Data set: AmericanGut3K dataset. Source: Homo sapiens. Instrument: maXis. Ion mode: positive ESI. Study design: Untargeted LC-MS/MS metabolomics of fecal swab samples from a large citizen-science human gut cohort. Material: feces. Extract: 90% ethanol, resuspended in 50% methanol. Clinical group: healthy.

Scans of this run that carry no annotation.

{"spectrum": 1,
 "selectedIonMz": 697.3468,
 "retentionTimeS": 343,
 "peak_list": {"124.0813": 7, "133.0852": 17, "177.1120": 9, "195.1497": 9, "199.1683": 9, "210.0908": 7, "327.2057": 6, "358.2454": 7, "371.1631": 100, "372.1672": 31, "373.1609": 12, "383.1339": 7, "390.1729": 9, "493.2328": 9, "497.1318": 6, "600.4810": 6, "639.3800": 6, "693.4037": 7}}

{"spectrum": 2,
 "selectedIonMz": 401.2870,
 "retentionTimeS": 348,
 "peak_list": {"115.0887": 16, "121.1049": 8, "157.1149": 11, "189.0762": 6, "217.1019": 6, "219.1683": 11, "224.0894": 6, "259.9975": 5, "280.1618": 8, "293.0717": 5, "296.2943": 12, "365.3210": 5, "369.0020": 6, "381.3203": 9, "382.3121": 7, "383.3362": 5, "399.2668": 17, "401.2883": 100}}

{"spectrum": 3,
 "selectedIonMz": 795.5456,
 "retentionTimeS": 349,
 "peak_list": {"159.1181": 4, "178.1216": 3, "199.1712": 5, "288.9471": 4, "359.2264": 4, "371.1313": 3, "411.1959": 4, "447.2835": 4, "449.8027": 3, "514.3168": 4, "535.3389": 4, "617.3367": 4, "684.3691": 4, "731.3401": 3, "792.6038": 9, "792.9723": 4, "793.5087": 5, "795.5530": 100}}

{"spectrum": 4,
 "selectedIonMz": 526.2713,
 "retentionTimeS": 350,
 "peak_list": {"95.0872": 14, "119.0868": 7, "147.1181": 17, "203.1784": 12, "225.1846": 8, "345.2092": 39, "401.1700": 8, "404.2477": 9, "405.2252": 85, "406.2406": 9, "465.1915": 7, "465.2487": 84, "466.2505": 35, "467.2563": 17, "479.1843": 8, "523.2895": 28, "524.2921": 24, "526.2719": 100}}

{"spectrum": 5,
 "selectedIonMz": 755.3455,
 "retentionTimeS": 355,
 "peak_list": {"133.0922": 11, "147.1198": 6, "242.2982": 7, "253.1960": 15, "254.1999": 16, "313.2233": 8, "514.2841": 6, "573.3049": 11, "633.3159": 9, "635.3137": 8, "636.3147": 6, "693.3608": 6, "695.3226": 21, "696.3265": 9, "751.3506": 7, "753.3630": 37, "753.5029": 20, "755.3494": 100}}

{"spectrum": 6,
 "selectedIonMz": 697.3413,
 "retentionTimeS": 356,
 "peak_list": {"199.1334": 8, "321.1330": 7, "455.2784": 8, "457.2607": 10, "458.2520": 8, "515.2972": 10, "517.2856": 20, "577.3013": 7, "635.3436": 10, "637.3237": 21, "638.3324": 10, "693.4403": 11, "694.3183": 8, "694.4493": 7, "695.3621": 46, "695.4257": 9, "695.4739": 8, "697.3446": 100}}

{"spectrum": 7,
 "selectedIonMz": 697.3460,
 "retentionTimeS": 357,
 "peak_list": {"133.1076": 11, "141.0702": 9, "300.6850": 10, "310.1274": 10, "385.1768": 20, "517.2745": 15, "517.3169": 10, "575.3209": 26, "577.3019": 20, "635.3324": 24, "636.3306": 26, "637.3338": 29, "638.2969": 17, "639.3276": 12, "694.3449": 13, "694.4642": 14, "695.3660": 52, "697.3449": 100}}

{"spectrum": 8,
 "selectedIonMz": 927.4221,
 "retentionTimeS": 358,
 "peak_list": {"133.1031": 9, "135.1193": 11, "145.1054": 9, "170.1052": 11, "191.1182": 9, "201.0739": 8, "363.2616": 10, "625.3457": 8, "627.3099": 10, "688.3447": 15, "805.3832": 9, "807.3731": 17, "846.0128": 8, "865.4237": 21, "866.4282": 9, "867.3922": 16, "925.4379": 46, "927.4290": 100}}

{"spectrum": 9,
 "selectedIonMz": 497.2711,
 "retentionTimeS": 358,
 "peak_list": {"129.0682": 10, "139.9062": 11, "161.1349": 10, "177.0904": 9, "183.0303": 11, "195.1313": 10, "203.1853": 11, "317.2114": 12, "375.2038": 9, "377.2317": 11, "381.1897": 9, "435.2320": 15, "437.2658": 26, "481.3564": 11, "481.7141": 11, "494.2538": 12, "495.2555": 59, "497.2698": 100}}

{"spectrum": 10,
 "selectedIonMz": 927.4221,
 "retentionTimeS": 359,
 "peak_list": {"169.1044": 16, "198.0213": 12, "221.1357": 12, "255.2182": 12, "305.2319": 14, "345.2036": 16, "386.1748": 15, "419.2768": 12, "807.3730": 38, "808.3784": 20, "826.1346": 12, "826.5590": 14, "866.3978": 14, "867.3864": 23, "868.3977": 31, "925.4368": 89, "925.5108": 13, "927.4319": 100}}

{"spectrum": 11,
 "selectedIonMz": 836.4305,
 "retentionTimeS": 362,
 "peak_list": {"159.1200": 23, "173.1336": 22, "209.1303": 31, "211.1477": 31, "236.1308": 20, "279.2052": 100, "280.2148": 28, "337.2540": 25, "339.2310": 44, "340.2319": 23, "399.2515": 23, "661.3209": 28, "719.3499": 20, "721.3453": 27, "759.3743": 59, "759.4382": 22, "781.3590": 52, "836.4359": 26}}

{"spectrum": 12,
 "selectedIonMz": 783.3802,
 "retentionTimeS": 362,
 "peak_list": {"89.0645": 19, "143.0885": 19, "205.1583": 13, "300.2314": 13, "339.2793": 16, "342.2526": 16, "481.2895": 19, "483.2685": 19, "594.0138": 14, "601.3334": 13, "603.3091": 32, "721.3749": 14, "723.3488": 27, "759.3621": 14, "779.4016": 12, "780.3796": 21, "781.3920": 94, "783.3807": 100}}

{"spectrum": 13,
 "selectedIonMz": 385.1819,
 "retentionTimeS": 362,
 "peak_list": {"83.0880": 6, "93.0718": 6, "103.0381": 5, "117.0169": 6, "120.0911": 5, "121.0685": 5, "133.0680": 5, "135.1201": 5, "199.9812": 9, "228.9864": 4, "249.1320": 5, "263.2046": 5, "325.2083": 4, "342.2244": 7, "346.0422": 5, "360.2265": 7, "367.2684": 4, "385.1784": 100}}

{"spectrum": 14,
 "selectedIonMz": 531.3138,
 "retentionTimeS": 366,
 "peak_list": {"85.1022": 9, "89.0601": 5, "102.0704": 6, "103.0718": 6, "121.0640": 12, "133.0874": 5, "166.0939": 11, "177.1086": 5, "199.1662": 7, "229.8185": 5, "289.2155": 5, "291.2297": 5, "359.1798": 5, "428.2615": 5, "471.3359": 4, "529.3411": 7, "529.5587": 5, "531.3132": 100}}

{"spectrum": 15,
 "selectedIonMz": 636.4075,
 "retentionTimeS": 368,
 "peak_list": {"87.0456": 27, "89.0612": 88, "124.0801": 18, "133.0863": 100, "144.0769": 20, "175.0959": 19, "177.1135": 31, "199.1272": 22, "210.1170": 19, "221.1393": 27, "247.2083": 27, "291.2362": 42, "407.2047": 18, "495.2567": 19, "525.2857": 18, "633.3765": 30, "634.4002": 21, "636.4036": 93}}

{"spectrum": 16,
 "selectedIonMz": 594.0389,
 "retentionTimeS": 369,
 "peak_list": {"87.0452": 37, "89.0610": 68, "121.0657": 38, "133.0872": 100, "144.0777": 33, "166.0910": 24, "177.1157": 26, "188.1030": 22, "210.1201": 30, "221.1378": 41, "247.2060": 26, "254.1451": 20, "291.2311": 26, "451.2279": 35, "588.0250": 31, "592.0504": 46, "592.3725": 23, "594.0361": 49}}

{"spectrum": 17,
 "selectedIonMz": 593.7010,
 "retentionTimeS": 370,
 "peak_list": {"85.1023": 33, "87.0454": 28, "89.0612": 61, "133.0872": 73, "144.0783": 28, "165.0918": 22, "177.1113": 84, "221.1406": 44, "232.1306": 31, "247.2073": 43, "291.2335": 41, "407.2045": 32, "451.2289": 22, "495.2550": 34, "586.3632": 25, "588.0281": 32, "592.0470": 45, "593.6983": 100}}

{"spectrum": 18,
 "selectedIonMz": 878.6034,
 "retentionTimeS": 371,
 "peak_list": {"89.0611": 12, "133.0867": 13, "177.1123": 4, "227.2012": 100, "228.2047": 14, "876.5745": 10, "877.0645": 11, "878.6047": 90}}

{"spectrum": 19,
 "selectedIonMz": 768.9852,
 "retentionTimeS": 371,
 "peak_list": {"85.1026": 9, "87.0437": 14, "89.0609": 48, "121.0658": 19, "131.0698": 10, "133.0874": 38, "177.1146": 22, "227.1999": 28, "247.2060": 26, "273.2232": 9, "287.1826": 9, "291.2298": 26, "307.2664": 8, "758.4897": 8, "765.4896": 12, "766.5088": 52, "767.0042": 49, "768.9841": 100}}

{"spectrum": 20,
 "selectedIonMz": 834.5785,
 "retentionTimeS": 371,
 "peak_list": {"89.0607": 9, "133.0872": 9, "177.1127": 4, "227.2011": 100, "228.2049": 12, "817.5538": 5, "832.5453": 6, "833.0502": 4, "834.5786": 80}}

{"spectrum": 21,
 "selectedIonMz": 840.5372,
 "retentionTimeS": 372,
 "peak_list": {"133.0864": 2, "227.2006": 4, "228.2055": 4, "229.2088": 2, "639.3597": 2, "836.5876": 3, "837.5002": 7, "837.5846": 1, "837.9994": 5, "838.5067": 3, "840.5370": 100}}

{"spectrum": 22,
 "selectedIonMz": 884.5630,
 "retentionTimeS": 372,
 "peak_list": {"133.0873": 1, "177.1125": 1, "178.1167": 2, "227.2001": 6, "228.2054": 4, "229.2096": 1, "683.3822": 2, "821.3912": 1, "880.6107": 4, "881.4059": 3, "881.5359": 4, "881.6140": 2, "882.0306": 2, "882.4105": 3, "882.5480": 1, "882.9124": 1, "884.5640": 100}}

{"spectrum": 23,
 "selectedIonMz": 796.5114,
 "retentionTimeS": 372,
 "peak_list": {"227.2024": 4, "228.2033": 4, "229.2071": 1, "595.3298": 2, "792.5570": 3, "793.4714": 4, "793.5518": 1, "793.9766": 4, "794.4808": 3, "796.5108": 100}}

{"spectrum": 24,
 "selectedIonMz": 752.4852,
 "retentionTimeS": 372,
 "peak_list": {"133.0876": 2, "227.2025": 2, "228.2054": 3, "551.3026": 3, "749.4490": 7, "749.9510": 6, "750.4559": 3, "752.4854": 100}}

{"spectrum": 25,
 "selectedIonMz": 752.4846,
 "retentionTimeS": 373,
 "peak_list": {"227.2014": 3, "228.2053": 3, "551.3051": 3, "749.4511": 4, "749.9493": 3, "750.4561": 1, "752.4852": 100}}

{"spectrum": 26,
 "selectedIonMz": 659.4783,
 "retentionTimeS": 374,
 "peak_list": {"89.0609": 6, "133.0867": 7, "177.1127": 3, "227.2013": 100, "228.2048": 16, "641.4481": 14, "642.4520": 6, "659.4767": 25}}

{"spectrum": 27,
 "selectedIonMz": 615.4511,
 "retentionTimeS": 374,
 "peak_list": {"89.0608": 5, "133.0868": 6, "227.2014": 100, "228.2048": 15, "597.4205": 11, "598.4257": 4, "615.4503": 13}}

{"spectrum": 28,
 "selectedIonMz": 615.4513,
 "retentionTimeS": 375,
 "peak_list": {"89.0606": 5, "133.0865": 5, "227.2014": 100, "228.2048": 16, "597.4211": 19, "598.4235": 6, "615.4512": 21}}

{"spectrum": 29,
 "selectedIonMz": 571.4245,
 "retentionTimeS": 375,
 "peak_list": {"89.0607": 4, "133.0869": 4, "227.2016": 100, "228.2046": 16, "553.3954": 15, "554.3985": 4, "571.4259": 11}}

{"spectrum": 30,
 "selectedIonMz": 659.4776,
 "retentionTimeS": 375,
 "peak_list": {"89.0607": 5, "133.0867": 5, "227.2014": 100, "228.2044": 16, "641.4486": 10, "642.4527": 3, "659.4774": 16}}

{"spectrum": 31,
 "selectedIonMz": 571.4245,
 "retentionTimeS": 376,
 "peak_list": {"89.0609": 4, "133.0865": 4, "227.2015": 100, "228.2050": 14, "553.3950": 19, "554.3991": 7, "571.4244": 14}}

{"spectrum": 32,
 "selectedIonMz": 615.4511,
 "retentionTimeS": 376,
 "peak_list": {"89.0609": 4, "133.0866": 5, "227.2018": 100, "228.2049": 15, "597.4221": 11, "598.4246": 4, "615.4507": 14}}

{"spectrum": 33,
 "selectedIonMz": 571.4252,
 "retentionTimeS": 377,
 "peak_list": {"89.0609": 4, "133.0867": 4, "227.2014": 100, "228.2046": 16, "553.3945": 15, "554.3992": 4, "571.4243": 10}}

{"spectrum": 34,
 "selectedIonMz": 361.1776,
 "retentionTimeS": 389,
 "peak_list": {"91.0540": 10, "131.0860": 10, "133.9596": 8, "158.9643": 8, "181.1498": 8, "221.1011": 13, "233.0342": 6, "237.1636": 10, "283.2605": 11, "300.8979": 6, "301.2002": 6, "305.1699": 6, "317.0285": 6, "319.2179": 6, "323.9153": 6, "359.2176": 15, "359.2523": 6, "361.1790": 100}}

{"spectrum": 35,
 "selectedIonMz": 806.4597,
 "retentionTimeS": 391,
 "peak_list": {"119.0843": 26, "143.0852": 28, "147.1196": 50, "156.0946": 28, "199.1503": 38, "241.2154": 28, "309.2656": 28, "310.2622": 25, "511.2937": 34, "629.3643": 34, "689.4145": 29, "691.3629": 68, "750.4080": 40, "751.3889": 83, "804.4944": 48, "804.5237": 51, "804.5757": 41, "806.4584": 100}}

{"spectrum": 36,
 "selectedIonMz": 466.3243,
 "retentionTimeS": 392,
 "peak_list": {"121.1000": 12, "126.0247": 13, "149.1353": 17, "165.0904": 8, "179.1391": 11, "203.1782": 13, "205.1971": 32, "227.1951": 14, "283.1656": 21, "294.3270": 12, "295.3150": 21, "312.3212": 15, "345.2471": 13, "405.2599": 32, "407.2342": 17, "408.2413": 11, "463.3019": 100, "464.3043": 41}}

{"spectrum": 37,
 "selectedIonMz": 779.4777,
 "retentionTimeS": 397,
 "peak_list": {"177.1128": 4, "221.1367": 4, "227.2020": 8, "228.2008": 4, "235.0887": 3, "379.2527": 3, "483.3113": 5, "627.6700": 3, "663.4288": 6, "740.9240": 4, "767.4755": 3, "775.4827": 6, "775.5067": 7, "776.4672": 6, "776.5181": 3, "776.9414": 3, "777.4945": 13, "779.4749": 100}}

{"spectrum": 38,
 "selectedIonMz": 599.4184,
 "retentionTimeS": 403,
 "peak_list": {"227.2010": 100, "228.2053": 16, "255.2350": 3, "599.4178": 17}}

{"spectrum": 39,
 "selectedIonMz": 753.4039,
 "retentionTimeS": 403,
 "peak_list": {"89.0617": 10, "133.0847": 8, "147.1178": 10, "177.1145": 6, "453.2941": 8, "513.3160": 15, "573.3310": 8, "633.3660": 16, "634.3781": 13, "691.3989": 9, "693.3868": 29, "694.3846": 11, "749.4610": 24, "750.4791": 24, "751.4236": 31, "751.4831": 19, "751.5249": 15, "753.4005": 100}}

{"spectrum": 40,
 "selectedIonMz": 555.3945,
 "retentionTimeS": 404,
 "peak_list": {"89.0583": 3, "227.2019": 100, "228.2022": 15, "255.2331": 7, "509.3630": 5, "553.2980": 8, "553.3444": 5, "555.3893": 21}}

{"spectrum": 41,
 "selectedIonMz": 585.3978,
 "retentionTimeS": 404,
 "peak_list": {"89.0618": 5, "113.0591": 4, "122.1093": 4, "133.0850": 5, "215.1763": 5, "227.2003": 45, "228.2035": 19, "255.2314": 10, "428.7304": 6, "451.3079": 5, "461.2876": 4, "522.3184": 17, "524.3349": 5, "558.8513": 5, "582.3299": 22, "583.1082": 4, "583.3406": 16, "585.3966": 100}}

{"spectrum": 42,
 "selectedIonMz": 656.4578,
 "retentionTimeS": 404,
 "peak_list": {"87.0453": 24, "89.0602": 15, "99.0848": 10, "133.0854": 13, "177.1093": 14, "227.2013": 100, "228.1821": 14, "228.2086": 26, "309.2209": 10, "400.3249": 9, "413.2980": 9, "532.3450": 10, "597.3210": 11, "597.3515": 9, "634.0069": 9, "653.3708": 44, "653.4265": 27, "656.4626": 76}}

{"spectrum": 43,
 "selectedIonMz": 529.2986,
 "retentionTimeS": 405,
 "peak_list": {"89.0593": 8, "105.0678": 5, "168.1003": 5, "177.1128": 18, "188.1077": 8, "227.2010": 7, "233.1980": 5, "255.2321": 72, "276.1607": 5, "355.2542": 5, "453.3209": 5, "457.2765": 16, "458.2805": 7, "509.4184": 5, "520.3585": 7, "522.3456": 7, "527.3373": 13, "529.2991": 100}}

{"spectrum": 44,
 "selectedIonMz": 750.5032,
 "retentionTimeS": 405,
 "peak_list": {"133.0816": 24, "189.1693": 37, "229.1977": 23, "247.2062": 43, "291.2306": 47, "298.7581": 24, "311.2798": 22, "431.3144": 48, "513.3243": 53, "573.3395": 66, "633.3634": 91, "634.3661": 26, "671.3969": 41, "691.3911": 50, "693.3805": 100, "694.3951": 35, "747.4744": 27, "748.4334": 32}}

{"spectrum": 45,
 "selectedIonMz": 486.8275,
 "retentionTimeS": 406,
 "peak_list": {"89.0602": 4, "95.0866": 4, "109.1035": 5, "133.0903": 6, "177.1108": 7, "177.1644": 3, "211.2082": 4, "232.1294": 3, "255.2340": 100, "256.2372": 19, "257.2431": 3, "333.1782": 4, "353.2648": 4, "413.2529": 9, "414.2553": 5, "426.2471": 3, "485.2719": 41}}

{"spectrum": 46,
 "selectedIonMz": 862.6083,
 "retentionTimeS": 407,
 "peak_list": {"89.0597": 7, "133.0877": 11, "255.2334": 100, "256.2360": 17, "845.5628": 3, "862.6078": 41}}

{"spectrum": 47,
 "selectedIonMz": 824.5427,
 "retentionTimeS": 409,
 "peak_list": {"255.2327": 4, "256.2357": 3, "595.3289": 2, "820.5853": 3, "821.6007": 1, "824.5424": 100}}

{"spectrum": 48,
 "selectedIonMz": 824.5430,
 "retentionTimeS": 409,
 "peak_list": {"255.2326": 3, "256.2364": 3, "595.3317": 3, "820.5839": 2, "824.5417": 100}}

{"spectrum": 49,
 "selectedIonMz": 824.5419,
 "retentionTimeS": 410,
 "peak_list": {"255.2331": 4, "256.2345": 4, "257.2380": 2, "595.3312": 2, "820.6014": 2, "824.5425": 100}}

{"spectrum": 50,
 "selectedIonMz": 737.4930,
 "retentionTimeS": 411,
 "peak_list": {"735.4870": 100, "737.4938": 11}}

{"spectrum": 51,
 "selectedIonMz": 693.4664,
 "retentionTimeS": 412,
 "peak_list": {"691.4612": 100, "693.4664": 10}}

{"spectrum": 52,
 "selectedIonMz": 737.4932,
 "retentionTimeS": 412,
 "peak_list": {"735.4869": 100, "737.4923": 11}}

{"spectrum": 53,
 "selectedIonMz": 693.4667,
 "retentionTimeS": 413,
 "peak_list": {"691.4608": 100, "693.4667": 10}}

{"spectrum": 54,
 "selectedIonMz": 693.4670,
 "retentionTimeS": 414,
 "peak_list": {"691.4609": 100, "693.4676": 10}}

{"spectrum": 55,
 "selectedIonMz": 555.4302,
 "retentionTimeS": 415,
 "peak_list": {"133.0868": 4, "255.2328": 100, "256.2358": 18, "537.3993": 15, "538.4027": 6, "555.4307": 6}}

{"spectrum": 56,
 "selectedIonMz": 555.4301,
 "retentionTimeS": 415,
 "peak_list": {"133.0867": 3, "255.2327": 100, "256.2360": 18, "537.3998": 16, "538.4009": 4, "555.4279": 8}}

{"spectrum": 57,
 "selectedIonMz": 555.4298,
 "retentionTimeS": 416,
 "peak_list": {"255.2324": 100, "256.2362": 16, "537.3993": 21, "538.4044": 6, "555.4285": 10}}

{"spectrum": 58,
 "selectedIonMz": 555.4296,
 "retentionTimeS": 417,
 "peak_list": {"133.0868": 4, "255.2327": 100, "256.2361": 18, "537.4023": 14, "538.4041": 5, "555.4301": 6}}

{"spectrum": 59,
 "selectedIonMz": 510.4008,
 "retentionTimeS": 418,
 "peak_list": {"142.0282": 3, "255.2330": 100, "256.2360": 19, "493.3732": 13, "494.3802": 4, "510.4021": 11}}

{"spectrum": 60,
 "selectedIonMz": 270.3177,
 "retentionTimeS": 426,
 "peak_list": {"84.0419": 4, "85.1022": 15, "88.0770": 4, "137.1356": 5, "157.1053": 5, "253.2087": 4, "255.7736": 2, "270.3156": 100}}

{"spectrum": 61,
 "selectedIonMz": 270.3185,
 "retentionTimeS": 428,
 "peak_list": {"85.1026": 7, "95.0859": 8, "99.1140": 6, "125.0762": 6, "135.1191": 6, "148.9142": 5, "151.1481": 8, "270.3163": 100}}

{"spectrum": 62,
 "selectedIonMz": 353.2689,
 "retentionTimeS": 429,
 "peak_list": {"75.0282": 13, "77.0243": 10, "83.0881": 8, "85.1018": 9, "95.0221": 9, "117.0734": 19, "219.2162": 10, "237.1493": 10, "293.2086": 8, "305.2096": 10, "310.3061": 8, "313.2929": 24, "331.3026": 56, "332.3087": 11, "334.1065": 9, "349.2840": 9, "351.2504": 15, "353.2637": 100}}

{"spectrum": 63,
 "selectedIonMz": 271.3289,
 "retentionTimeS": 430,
 "peak_list": {"81.0682": 48, "85.1017": 100, "123.1179": 41, "147.0828": 52, "212.1315": 33}}

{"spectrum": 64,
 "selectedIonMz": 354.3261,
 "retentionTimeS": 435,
 "peak_list": {"95.0116": 16, "99.0639": 14, "113.0790": 9, "132.1022": 19, "146.1111": 9, "157.1107": 9, "245.1898": 10, "251.2330": 11, "258.7411": 10, "295.2799": 9, "312.7970": 9, "313.2869": 20, "314.3047": 9, "331.3035": 100, "332.3113": 17, "333.2724": 9, "349.3141": 9, "354.3213": 45}}

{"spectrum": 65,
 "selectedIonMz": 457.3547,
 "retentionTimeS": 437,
 "peak_list": {"93.0605": 4, "155.1383": 3, "161.1122": 5, "165.0917": 4, "175.1110": 3, "217.1897": 5, "291.3067": 4, "350.1852": 3, "397.0568": 4, "437.3228": 6, "439.3031": 3, "454.2984": 3, "455.3300": 5, "457.3483": 100}}

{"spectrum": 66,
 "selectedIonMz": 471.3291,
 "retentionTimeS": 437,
 "peak_list": {"87.0443": 7, "117.0903": 10, "190.8945": 6, "233.2227": 6, "249.2288": 7, "341.1087": 5, "345.1898": 9, "357.2576": 6, "363.1879": 7, "371.3376": 6, "397.2725": 8, "419.2483": 9, "445.8229": 5, "468.3723": 11, "469.3250": 6, "471.3325": 100}}

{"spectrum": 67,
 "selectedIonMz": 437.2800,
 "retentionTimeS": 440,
 "peak_list": {"89.0591": 32, "98.9838": 100, "133.0901": 9, "155.1494": 15, "179.1814": 14, "196.1737": 12, "239.1577": 13, "317.2420": 13, "364.2581": 13, "376.2849": 9, "377.1985": 19, "377.2666": 57, "377.3069": 10, "378.2714": 24, "379.2846": 10, "408.7885": 9, "435.2625": 11, "435.3094": 38}}

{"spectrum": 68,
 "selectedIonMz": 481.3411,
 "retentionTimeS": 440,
 "peak_list": {"89.0597": 8, "109.0951": 4, "133.0871": 9, "155.1012": 4, "177.1103": 13, "212.1294": 5, "221.1412": 5, "283.1864": 4, "283.2215": 5, "283.2646": 100, "284.2635": 32, "291.2354": 6, "323.7280": 6, "327.2932": 8, "357.3073": 4, "478.7892": 4, "478.8313": 4, "479.3336": 15}}

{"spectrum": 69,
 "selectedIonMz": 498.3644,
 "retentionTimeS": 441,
 "peak_list": {"89.0592": 11, "121.1083": 4, "133.0910": 6, "161.1053": 4, "188.1036": 10, "239.2356": 5, "283.1337": 4, "283.2654": 100, "284.2684": 24, "286.1939": 4, "377.1943": 4, "479.3934": 6, "485.3112": 4, "492.3345": 5, "492.8293": 11, "495.2995": 6, "495.3366": 9, "496.3401": 5}}

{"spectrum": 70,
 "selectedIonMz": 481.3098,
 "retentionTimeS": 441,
 "peak_list": {"87.0463": 2, "89.0613": 11, "97.1019": 3, "109.1008": 2, "117.0892": 2, "124.0770": 2, "133.0867": 10, "155.1018": 4, "177.1149": 5, "199.1253": 2, "239.2404": 4, "283.2260": 3, "283.2644": 63, "284.2648": 11, "285.2630": 3, "479.3391": 6, "481.3075": 100}}

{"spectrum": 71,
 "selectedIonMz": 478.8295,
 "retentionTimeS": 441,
 "peak_list": {"83.0846": 3, "89.0587": 7, "133.0882": 6, "166.0989": 4, "177.1145": 5, "210.1166": 4, "247.1365": 3, "269.2646": 3, "283.2643": 100, "284.2670": 26, "470.3144": 8}}

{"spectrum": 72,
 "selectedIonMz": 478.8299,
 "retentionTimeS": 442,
 "peak_list": {"81.0699": 3, "89.0612": 8, "97.1062": 4, "109.1021": 4, "133.0878": 9, "166.0930": 5, "181.0906": 4, "221.2328": 4, "239.2373": 3, "283.2657": 100, "284.2656": 20, "470.3060": 6}}

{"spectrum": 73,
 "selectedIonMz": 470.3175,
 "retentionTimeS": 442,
 "peak_list": {"96.0875": 7, "97.0954": 7, "133.0883": 12, "137.1406": 7, "177.1116": 11, "210.1130": 8, "215.0516": 8, "239.2352": 18, "282.3029": 10, "283.2626": 100, "284.2633": 34, "301.7315": 8, "352.1986": 7, "377.2194": 11, "428.7745": 8, "457.2929": 8, "463.2626": 8, "470.3196": 20}}

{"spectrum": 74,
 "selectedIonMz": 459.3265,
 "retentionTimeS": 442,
 "peak_list": {"87.0461": 6, "89.0608": 31, "121.0664": 4, "124.0827": 4, "127.1494": 4, "133.0852": 24, "165.0981": 4, "176.1036": 4, "177.1111": 12, "178.1155": 4, "239.2325": 5, "240.2378": 5, "283.2644": 100, "284.2674": 27, "285.2721": 7, "326.8914": 5, "457.2658": 7, "457.3519": 24}}
